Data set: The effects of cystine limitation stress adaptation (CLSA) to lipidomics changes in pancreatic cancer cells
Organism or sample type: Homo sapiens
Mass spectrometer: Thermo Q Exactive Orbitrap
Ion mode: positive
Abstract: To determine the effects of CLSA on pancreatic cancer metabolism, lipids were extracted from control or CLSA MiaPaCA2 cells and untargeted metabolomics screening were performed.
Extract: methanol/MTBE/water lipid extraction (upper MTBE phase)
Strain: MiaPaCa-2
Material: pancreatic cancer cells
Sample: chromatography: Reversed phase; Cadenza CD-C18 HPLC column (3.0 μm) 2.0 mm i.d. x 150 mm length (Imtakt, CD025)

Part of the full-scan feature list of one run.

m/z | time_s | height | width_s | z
852.6437 | 1418 | 5.3e5 | 22 | -
187.0965 | 1418 | 3.4e5 | 147 | -
895.6972 | 1421 | 1.1e6 | 45 | -
920.7088 | 1421 | 8.7e5 | 16 | -
871.7367 | 1421 | 8.7e5 | 12 | -
784.6210 | 1427 | 1.3e6 | 12 | 1
826.6305 | 1430 | 2.0e6 | 19 | 1
973.7370 | 1430 | 1.7e6 | 16 | -
378.2485 | 1430 | 1.6e6 | 113 | -
825.6194 | 1430 | 1.3e6 | 20 | -
372.2743 | 1430 | 8.8e5 | 76 | -
322.2223 | 1430 | 7.5e5 | 66 | -
626.6080 | 1430 | 6.7e5 | 33 | -
522.3273 | 1430 | 5.8e5 | 16 | -
171.1015 | 1430 | 4.8e5 | 26 | -
906.7744 | 1430 | 4.4e5 | 10 | -
170.1903 | 1430 | 3.7e5 | 32 | -
288.2533 | 1430 | 3.4e5 | 33 | -
911.8016 | 1433 | 4.9e6 | 16 | -
832.6630 | 1433 | 4.6e6 | 16 | 1
876.6839 | 1433 | 2.6e6 | 16 | 1
420.2958 | 1433 | 1.5e6 | 36 | -
346.2586 | 1433 | 1.3e6 | 77 | 1
478.3013 | 1433 | 9.7e5 | 112 | -
754.6708 | 1433 | 7.8e5 | 13 | -
968.7010 | 1433 | 7.0e5 | 13 | -
508.3117 | 1433 | 6.7e5 | 23 | -
405.2676 | 1433 | 5.7e5 | 13 | -
542.5144 | 1433 | 5.6e5 | 13 | -
464.2859 | 1433 | 5.2e5 | 16 | -
350.1808 | 1433 | 4.6e5 | 19 | -
548.3430 | 1433 | 4.4e5 | 23 | -
414.2851 | 1433 | 4.1e5 | 26 | -
734.5685 | 1433 | 3.9e5 | 23 | -
165.0911 | 1433 | 3.5e5 | 54 | -
306.2274 | 1433 | 3.4e5 | 48 | -
380.2793 | 1433 | 3.3e5 | 16 | -
666.6391 | 1437 | 1.2e6 | 17 | -
406.2434 | 1437 | 8.0e5 | 46 | -
364.2693 | 1437 | 6.6e5 | 74 | -
